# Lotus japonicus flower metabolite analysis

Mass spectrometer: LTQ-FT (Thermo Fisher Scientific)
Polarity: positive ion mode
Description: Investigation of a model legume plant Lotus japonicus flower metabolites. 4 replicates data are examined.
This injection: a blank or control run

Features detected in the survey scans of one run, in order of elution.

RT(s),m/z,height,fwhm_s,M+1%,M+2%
1187,323.298,2.5e3,5,-,-
1188,306.264,2.8e3,20,-,-
1188,271.274,1.2e3,4,-,-
1192,296.270,1.9e3,4,-,-
1195,292.248,1.8e3,7,-,-
1197,612.181,2.9e3,5,-,-
1197,213.018,2.7e3,7,-,-
1199,464.374,3.9e3,43,-,-
1200,324.217,2.1e3,4,-,-
1201,296.271,2.0e3,14,-,-
1209,392.288,4.1e3,55,-,-
1210,295.262,2.0e3,13,-,-
1213,324.217,2.3e3,9,-,-
1215,684.204,2.9e3,7,-,-
1218,212.149,3.9e3,19,-,-
1219,295.262,2.0e3,5,-,-
1219,296.270,1.6e3,4,-,-
1221,238.201,1.9e3,6,-,-
1222,323.298,1.6e3,4,-,-
1226,243.243,2.8e3,4,-,-
1226,213.018,2.2e3,3,-,-
1227,239.148,4.3e3,6,-,-
1230,611.186,3.8e3,12,-,-
1230,257.179,3.1e3,4,-,-
1230,684.202,2.4e3,4,-,-
1232,323.299,2.0e3,4,-,-
1235,295.262,2.3e3,10,-,-
1235,268.211,1.6e3,4,-,-
1236,213.018,2.5e3,6,-,-
1241,212.149,3.2e3,12,-,-
1243,250.209,3.5e3,8,-,-
1245,464.373,3.6e3,4,-,-
1247,266.228,4.3e3,4,-,-
1247,295.262,2.2e3,5,-,-
1251,295.262,2.1e3,4,-,-
1258,392.288,3.6e3,19,-,-
1258,464.374,3.4e3,10,-,-
1258,611.185,3.8e3,14,-,-
1263,266.228,4.6e3,30,-,-
1263,296.271,2.6e3,3,-,-
1264,212.149,2.1e3,4,-,-
1275,240.152,4.1e3,9,-,-
1277,312.238,4.4e3,17,-,-
1293,240.152,2.5e3,4,-,-
1296,392.288,4.2e3,6,-,-
1298,286.211,3.7e3,3,-,-
1308,611.185,4.3e3,15,-,-
1310,306.264,2.5e3,11,-,-
1317,212.149,2.6e3,5,-,-
1319,295.262,2.5e3,4,-,-
1320,611.185,3.9e3,9,-,-
1322,212.149,2.8e3,4,-,-
1323,312.238,2.6e3,4,-,-
1324,261.131,4.3e3,5,-,-
1324,638.219,2.5e3,4,-,-
1327,464.374,3.9e3,4,-,-
1332,306.264,3.1e3,10,-,-
1335,464.374,2.6e3,4,-,-
1338,638.217,2.1e3,5,-,-
1341,392.288,4.5e3,35,-,-
1347,464.374,3.6e3,5,-,-
1349,611.185,4.0e3,37,-,-
1351,250.209,4.0e3,20,-,-
1357,212.149,2.4e3,10,-,-
1358,261.131,3.0e3,8,-,-
1359,243.243,2.4e3,4,-,-
1363,213.018,1.7e3,5,-,-
1365,261.131,1.7e3,4,-,-
1372,611.185,3.8e3,4,-,-
1372,296.271,2.0e3,8,-,-
1373,464.373,3.7e3,8,-,-
1374,306.264,2.6e3,8,-,-
1377,611.185,4.0e3,19,-,-
1379,261.131,2.6e3,4,-,-
1381,241.184,2.8e3,5,-,-
1385,213.018,2.4e3,8,-,-
1386,296.271,1.7e3,4,-,-
1388,392.288,4.1e3,26,-,-
1390,212.149,2.1e3,3,-,-
1394,306.264,2.7e3,10,-,-
1396,612.182,2.4e3,5,-,-
1400,464.373,3.5e3,3,-,-
1404,306.264,2.3e3,4,-,-
1407,250.209,4.2e3,17,-,-
1410,611.184,4.3e3,7,-,-
1442,295.262,2.1e3,3,-,-
1446,392.288,3.3e3,14,-,-
1451,612.182,3.0e3,3,-,-
1454,295.262,3.1e3,7,-,-
1461,257.179,2.9e3,5,-,-
1463,464.375,3.3e3,10,-,-
1469,306.264,2.9e3,9,-,-
1470,464.374,3.8e3,3,-,-
1472,611.185,3.1e3,13,-,-
1474,296.270,2.7e3,5,-,-
1475,392.288,3.1e3,7,-,-
1478,250.209,4.2e3,7,-,-
1482,392.288,3.8e3,15,-,-
1484,611.185,4.5e3,3,-,-
1485,212.149,2.8e3,5,-,-
1485,612.181,2.9e3,5,-,-
1485,305.157,2.8e3,13,-,-
1487,323.299,2.8e3,4,-,-
1497,241.184,3.0e3,5,-,-
1498,300.196,3.1e3,23,-,-
1503,241.184,2.2e3,8,-,-
1504,305.157,3.5e3,13,-,-
1505,611.185,3.4e3,7,-,-
1505,213.018,1.9e3,3,-,-
1510,306.264,3.3e3,9,-,-
1510,296.270,2.5e3,5,-,-
1512,250.209,3.9e3,13,-,-
1515,328.227,3.5e3,10,-,-
1515,295.262,2.5e3,9,-,-
1518,611.185,3.7e3,9,-,-
1520,305.157,3.4e3,4,-,-
1520,300.196,2.2e3,5,-,-
1522,464.373,2.9e3,16,-,-
1525,257.179,1.7e3,5,-,-
1534,611.184,3.2e3,7,-,-
1536,392.288,3.7e3,7,-,-
1541,611.186,3.4e3,3,-,-
1541,300.197,3.0e3,3,-,-
1542,392.288,3.1e3,3,-,-
1546,284.202,3.3e3,4,-,-
1560,306.264,2.5e3,4,-,-
1563,611.185,4.3e3,6,-,-
1570,611.185,3.4e3,6,-,-
1576,392.288,3.8e3,14,-,-
1578,612.182,2.4e3,6,-,-
1582,306.264,4.3e3,14,-,-
1584,611.186,4.0e3,13,-,-
1584,295.261,2.4e3,5,-,-
1597,212.149,1.9e3,3,-,-
1599,372.251,3.0e3,7,-,-
1605,611.185,4.3e3,11,-,-
1605,392.288,4.2e3,13,-,-
1606,464.373,4.2e3,5,-,-
1607,306.264,3.7e3,3,-,-
1613,344.221,3.5e3,3,-,-
1622,212.149,2.1e3,3,-,-
1624,344.221,3.5e3,9,-,-
1630,296.270,2.9e3,3,-,-
1635,283.175,4.6e3,25,-,-
1636,344.221,3.5e3,8,-,-
1638,611.185,3.4e3,5,-,-
1639,295.262,2.2e3,3,-,-
1641,296.271,3.1e3,4,-,-
1647,316.212,3.4e3,3,-,-
1647,612.180,2.6e3,3,-,-
1652,238.201,4.0e3,6,-,-
1660,464.374,2.9e3,3,-,-
1662,283.175,4.0e3,5,-,-
1662,238.201,3.5e3,3,-,-
1666,212.149,3.6e3,3,-,-
1668,373.263,4.6e3,21,-,-
1670,464.373,3.1e3,4,-,-
1672,295.262,3.1e3,7,-,-
1673,327.202,3.4e3,3,-,-
1679,611.186,3.7e3,8,-,-
1679,373.263,3.5e3,5,-,-
1682,327.202,3.0e3,3,-,-
1682,295.262,2.3e3,5,-,-
1688,306.264,3.3e3,4,-,-
1688,388.246,2.8e3,9,-,-
1688,392.288,2.7e3,7,-,-
1692,295.262,2.7e3,4,-,-
1701,239.149,3.9e3,7,-,-
1701,327.201,3.5e3,4,-,-
1703,280.248,4.5e3,7,-,-
1704,296.271,2.3e3,4,-,-
1706,392.288,4.6e3,19,-,-
1706,373.262,4.2e3,7,-,-
1710,388.246,2.5e3,4,-,-
1716,295.262,2.8e3,7,-,-
1716,213.018,2.8e3,4,-,-
1716,464.373,2.5e3,8,-,-
1717,306.264,3.5e3,4,-,-
1726,392.288,4.1e3,5,-,-
1727,373.263,3.1e3,9,-,-
1729,611.185,3.4e3,5,-,-
1731,295.262,2.7e3,5,-,-
1732,296.270,3.5e3,6,-,-
1732,344.221,2.6e3,5,-,-
1734,306.264,4.0e3,7,-,-
1734,373.262,2.6e3,4,-,-
1742,611.185,3.7e3,14,-,-
1743,241.184,2.8e3,5,-,-
1743,344.221,2.5e3,8,-,-
1745,373.263,3.7e3,8,-,-
1749,327.201,2.1e3,5,-,-
1760,241.184,2.5e3,5,-,-
1766,392.287,3.5e3,5,-,-
1766,461.315,3.0e3,4,-,-
1766,464.374,2.0e3,4,-,-
1768,296.271,2.0e3,8,-,-
1771,373.262,1.7e3,3,-,-
1774,296.269,1.8e3,5,-,-
1775,373.263,2.3e3,6,-,-
1776,392.288,3.1e3,6,-,-
